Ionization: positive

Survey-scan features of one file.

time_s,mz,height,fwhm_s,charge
1123,446.778,1.1e1,8,-
1123,337.838,5.1e0,7,-
1124,186.000,1.7e1,15,-
1124,308.907,5.1e0,9,-
1125,153.134,5.1e0,6,-
1126,404.752,6.3e0,7,-
1127,114.969,3.3e1,6,-
1127,126.977,1.1e1,18,-
1127,155.980,7.1e0,8,-
1128,223.082,1.5e1,13,-
1128,550.677,7.6e0,5,-
1129,223.075,1.2e1,12,-
1130,140.959,1.3e1,15,-
1130,256.866,9.9e0,8,-
1130,135.948,8.0e0,8,-
1130,338.835,7.1e0,11,-
1131,113.948,1.2e1,5,-
1131,149.955,1.1e1,9,-
1131,288.841,9.1e0,12,-
1133,128.957,2.2e1,10,-
1133,287.848,1.0e1,6,-
1134,182.976,2.8e1,12,-
1134,296.868,7.1e0,5,-
1135,130.973,2.2e1,11,-
1135,195.922,1.2e1,11,-
1135,138.979,1.1e1,24,-
1135,291.843,1.0e1,9,-
1135,179.080,7.1e0,11,-
1136,144.973,1.8e1,27,-
1136,178.999,5.1e0,8,-
1138,302.874,1.4e1,14,-
1138,155.015,7.3e0,9,-
1138,661.614,4.1e0,11,-
1139,297.103,2.9e1,15,-
1139,281.071,1.8e1,12,-
1139,137.973,1.7e1,22,-
1139,385.861,6.1e0,4,-
1140,185.997,1.4e1,17,-
1140,113.973,1.4e1,11,-
1140,282.066,4.1e0,9,-
